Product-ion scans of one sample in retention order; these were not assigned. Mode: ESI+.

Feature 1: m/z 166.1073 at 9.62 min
Big peaks (above 25% of base peak): 124.087. Mid-size peaks (5-25%): 124.062 125.074. Small peaks (below 5%): 82.064 105.067 123.075 123.094 148.048 148.091 149.072.

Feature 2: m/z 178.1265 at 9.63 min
Big peaks (above 25% of base peak): 178.123. Mid-size peaks (5-25%): 91.054 119.047 153.958. Small peaks (below 5%): 121.091 135.090 175.114.

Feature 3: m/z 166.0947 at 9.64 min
Big peaks (above 25% of base peak): 124.087 166.098. Mid-size peaks (5-25%): 83.059. Small peaks (below 5%): 80.946 84.043 120.077 125.069 125.085 148.085 149.063.

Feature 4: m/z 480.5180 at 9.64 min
Big peaks (above 25% of base peak): 480.515. Mid-size peaks (5-25%): 87.043 148.939 192.122 227.196 256.268 311.151 422.860 477.866 478.498.

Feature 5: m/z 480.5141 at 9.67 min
Big peaks (above 25% of base peak): 480.517. Mid-size peaks (5-25%): 85.063 98.982 156.983 189.091 256.261 257.251 374.321 478.423 478.461.

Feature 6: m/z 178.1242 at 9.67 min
Big peaks (above 25% of base peak): 178.122. Mid-size peaks (5-25%): 119.049 120.083 136.085 162.092. Small peaks (below 5%): 138.082 149.082.

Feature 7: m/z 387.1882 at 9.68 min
Big peaks (above 25% of base peak): 368.384 371.216 385.258. Mid-size peaks (5-25%): 90.974 156.150 247.103 283.155 299.134 342.199 365.005.

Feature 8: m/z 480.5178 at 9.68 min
Big peaks (above 25% of base peak): 480.514. Mid-size peaks (5-25%): 98.984 124.937 177.008 177.175 256.264 275.190 311.184 433.369 478.524.

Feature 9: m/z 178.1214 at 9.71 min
Big peaks (above 25% of base peak): 178.124. Small peaks (below 5%): 114.097 119.047 149.084 150.093 160.092.

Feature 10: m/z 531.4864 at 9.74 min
Big peaks (above 25% of base peak): 531.492. Mid-size peaks (5-25%): 101.067 148.008 190.903 198.914 226.951 261.219 468.937 529.370 529.553.

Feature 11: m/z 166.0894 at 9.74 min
Big peaks (above 25% of base peak): 124.087. Mid-size peaks (5-25%): 84.044 125.074 148.090. Small peaks (below 5%): 83.059 107.056 110.078 125.091 149.066 154.073.

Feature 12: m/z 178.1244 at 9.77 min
Big peaks (above 25% of base peak): 178.124. Mid-size peaks (5-25%): 91.054 119.048 136.082. Small peaks (below 5%): 120.051 150.107.

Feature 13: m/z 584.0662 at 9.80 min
Big peaks (above 25% of base peak): 582.281 582.373 584.068. Mid-size peaks (5-25%): 175.035 206.132 329.049 514.993 537.541 579.562 582.315.

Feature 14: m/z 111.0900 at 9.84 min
Big peaks (above 25% of base peak): 111.091. Mid-size peaks (5-25%): 106.017.

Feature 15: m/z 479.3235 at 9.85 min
Big peaks (above 25% of base peak): 479.321. Mid-size peaks (5-25%): 87.976 95.084 124.938 175.952 191.026 199.144 232.067 311.148 338.171.

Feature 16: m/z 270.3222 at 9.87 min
Big peaks (above 25% of base peak): 81.070 85.101 138.136 151.145 200.106 204.985 225.789 230.153 256.041 268.028.

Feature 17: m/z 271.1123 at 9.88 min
Big peaks (above 25% of base peak): 85.099 136.005 137.054 189.109 230.141 231.124 232.161 237.056 254.253 267.788.

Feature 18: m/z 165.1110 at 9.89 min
Big peaks (above 25% of base peak): 124.087 165.111. Mid-size peaks (5-25%): 123.092 148.091. Small peaks (below 5%): 80.946 125.078 149.079.

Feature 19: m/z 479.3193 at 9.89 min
Big peaks (above 25% of base peak): 479.326. Mid-size peaks (5-25%): 98.983 140.914 267.165 311.133 420.984 425.248 435.356 436.982 476.413.

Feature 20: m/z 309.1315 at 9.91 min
Big peaks (above 25% of base peak): 309.129. Mid-size peaks (5-25%): 151.100 174.051 209.093 223.078 225.113 244.083 250.124 270.296 307.160.

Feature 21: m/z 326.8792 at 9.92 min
Big peaks (above 25% of base peak): 90.975. Mid-size peaks (5-25%): 89.044 142.159 142.943 158.961 198.968 208.908 225.107 230.144 325.255.

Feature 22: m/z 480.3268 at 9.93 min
Big peaks (above 25% of base peak): 124.942 477.425 480.326. Mid-size peaks (5-25%): 97.962 152.004 204.987 243.945 311.136 354.981 478.721.

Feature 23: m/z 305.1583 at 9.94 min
Big peaks (above 25% of base peak): 305.157. Mid-size peaks (5-25%): 91.052 151.011 168.035 190.036 212.239 258.002 303.149. Small peaks (below 5%): 139.129 259.118.

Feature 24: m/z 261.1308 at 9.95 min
Big peaks (above 25% of base peak): 261.128. Mid-size peaks (5-25%): 90.974 126.066 177.093 185.119 187.076 233.116. Small peaks (below 5%): 90.950 126.022 206.113.

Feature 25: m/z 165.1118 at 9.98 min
Big peaks (above 25% of base peak): 124.087 165.114. Mid-size peaks (5-25%): 123.087 125.070 125.084 148.087. Small peaks (below 5%): 122.068.

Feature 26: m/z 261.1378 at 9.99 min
Big peaks (above 25% of base peak): 90.977 91.980 95.987 126.024 144.980. Mid-size peaks (5-25%): 161.100 189.096 202.115.

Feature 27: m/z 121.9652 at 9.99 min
Big peaks (above 25% of base peak): 121.965. Small peaks (below 5%): 80.940 83.061 98.952 106.062.

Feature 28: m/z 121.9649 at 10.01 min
Big peaks (above 25% of base peak): 121.966. Small peaks (below 5%): 95.056.

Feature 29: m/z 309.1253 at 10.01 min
Big peaks (above 25% of base peak): 309.129. Mid-size peaks (5-25%): 137.134 173.068 249.101 253.150 268.059 291.160 291.267 307.144 307.175.

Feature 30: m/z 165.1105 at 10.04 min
Big peaks (above 25% of base peak): 124.086 165.113. Mid-size peaks (5-25%): 83.058 84.045 110.060 124.029 125.073 147.093 148.085 149.086.

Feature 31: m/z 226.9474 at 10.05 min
Big peaks (above 25% of base peak): 90.976 158.964. Mid-size peaks (5-25%): 125.097 184.026 184.206 205.001. Small peaks (below 5%): 100.077 111.088 182.904 183.070.

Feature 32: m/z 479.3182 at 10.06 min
Big peaks (above 25% of base peak): 479.325. Mid-size peaks (5-25%): 98.985 124.938 158.960 395.993 477.247. Small peaks (below 5%): 253.121 267.145 291.756 432.355.

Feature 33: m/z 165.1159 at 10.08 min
Big peaks (above 25% of base peak): 124.087 165.113. Mid-size peaks (5-25%): 81.042 83.059 123.092 125.072 148.084. Small peaks (below 5%): 108.041 120.031 149.085.

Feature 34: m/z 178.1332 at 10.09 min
Big peaks (above 25% of base peak): 91.057 96.086 119.049 137.109 161.109 162.099. Mid-size peaks (5-25%): 111.090 138.104 154.008 163.114.

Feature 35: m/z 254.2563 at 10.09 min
Big peaks (above 25% of base peak): 97.098 144.986 153.161 182.889 195.009 195.094 212.235. Mid-size peaks (5-25%): 124.076 232.038 252.155.

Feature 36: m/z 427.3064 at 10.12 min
Big peaks (above 25% of base peak): 427.301. Mid-size peaks (5-25%): 80.946 90.976 109.092 168.039 182.889 191.110 258.011 363.001 425.260.

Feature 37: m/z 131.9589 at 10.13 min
Big peaks (above 25% of base peak): 86.096 121.966. Mid-size peaks (5-25%): 76.056 131.962.

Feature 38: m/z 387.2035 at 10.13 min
Big peaks (above 25% of base peak): 385.252 387.199. Mid-size peaks (5-25%): 87.040 89.059 90.969 95.082 298.874 320.156 321.187 368.382.

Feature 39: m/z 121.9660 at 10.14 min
Big peaks (above 25% of base peak): 121.965. Small peaks (below 5%): 94.066 103.954 110.944.

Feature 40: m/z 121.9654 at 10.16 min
Big peaks (above 25% of base peak): 121.966. Small peaks (below 5%): 79.066 105.067.

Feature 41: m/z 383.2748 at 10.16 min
Big peaks (above 25% of base peak): 383.276. Mid-size peaks (5-25%): 80.946 167.111 170.031 245.089 247.054 314.992 324.324 338.393 381.220.

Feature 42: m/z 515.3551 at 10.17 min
Big peaks (above 25% of base peak): 515.356. Mid-size peaks (5-25%): 101.076 136.108 184.989 252.879 305.076 356.207 457.343 512.491 513.505.

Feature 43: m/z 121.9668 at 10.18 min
Big peaks (above 25% of base peak): 121.966. Small peaks (below 5%): 95.060.

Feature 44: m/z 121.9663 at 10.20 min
Big peaks (above 25% of base peak): 121.966. Small peaks (below 5%): 80.938 95.062 98.948.

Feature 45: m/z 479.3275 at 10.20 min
Big peaks (above 25% of base peak): 479.326. Mid-size peaks (5-25%): 98.984 311.136. Small peaks (below 5%): 104.009 115.058 124.939 187.850 256.262 343.225 431.357.

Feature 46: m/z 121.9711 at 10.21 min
Big peaks (above 25% of base peak): 80.049 81.046 103.953 105.071.

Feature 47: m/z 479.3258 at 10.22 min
Big peaks (above 25% of base peak): 479.326. Mid-size peaks (5-25%): 92.982 98.983 216.920 247.986. Small peaks (below 5%): 80.949 124.937 175.953 299.068 336.979.

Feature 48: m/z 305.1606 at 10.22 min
Big peaks (above 25% of base peak): 305.156. Mid-size peaks (5-25%): 105.004 113.059 151.012 190.018 212.242 228.784 247.078 259.981. Small peaks (below 5%): 258.005.

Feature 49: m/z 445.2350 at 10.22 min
Big peaks (above 25% of base peak): 443.296 443.331 445.241. Mid-size peaks (5-25%): 95.081 104.007 260.095 264.923 341.203 427.361 443.406.

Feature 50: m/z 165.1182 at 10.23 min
Big peaks (above 25% of base peak): 124.087. Mid-size peaks (5-25%): 84.045 110.081 125.083 148.091. Small peaks (below 5%): 106.063 123.089.

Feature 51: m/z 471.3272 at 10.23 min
Big peaks (above 25% of base peak): 471.330. Mid-size peaks (5-25%): 232.909 262.160 278.944 284.297 303.144 335.118 432.995 433.235 469.428.

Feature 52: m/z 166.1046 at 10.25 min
Big peaks (above 25% of base peak): 124.087. Mid-size peaks (5-25%): 125.081. Small peaks (below 5%): 83.055 85.040 108.081 123.838 148.075.

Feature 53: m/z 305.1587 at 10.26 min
Big peaks (above 25% of base peak): 305.158. Mid-size peaks (5-25%): 91.051 123.045 124.086 151.014 170.031 191.015 212.243 213.238 281.042.

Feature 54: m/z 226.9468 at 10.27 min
Big peaks (above 25% of base peak): 90.975 158.964. Small peaks (below 5%): 83.088 159.964 160.964 165.130 191.032 203.019.

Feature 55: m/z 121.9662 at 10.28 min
Big peaks (above 25% of base peak): 121.966. Mid-size peaks (5-25%): 122.094.

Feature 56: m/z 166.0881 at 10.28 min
Big peaks (above 25% of base peak): 124.086. Mid-size peaks (5-25%): 83.059 84.042 125.083. Small peaks (below 5%): 107.058 120.064 148.088.

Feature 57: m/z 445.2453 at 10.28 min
Big peaks (above 25% of base peak): 443.298 443.335 445.243. Mid-size peaks (5-25%): 90.976 184.886 196.951 205.058 278.105 376.972 443.258.

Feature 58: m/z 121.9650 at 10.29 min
Big peaks (above 25% of base peak): 121.965. Small peaks (below 5%): 100.761.

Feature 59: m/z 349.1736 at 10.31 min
Big peaks (above 25% of base peak): 216.007 291.127 346.974 347.117 347.181.

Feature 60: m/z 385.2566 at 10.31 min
Big peaks (above 25% of base peak): 168.035 218.920 368.385 383.275 385.254. Mid-size peaks (5-25%): 82.945 140.068 145.936 225.090 338.372.

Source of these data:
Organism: Homo sapiens
Instrument: maXis
Study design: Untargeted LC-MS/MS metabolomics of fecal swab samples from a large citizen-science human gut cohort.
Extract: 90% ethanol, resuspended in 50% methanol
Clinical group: unhealthy (not otherwise specified)
Material: feces
Study: AmericanGut3K dataset
Keywords: Fecal
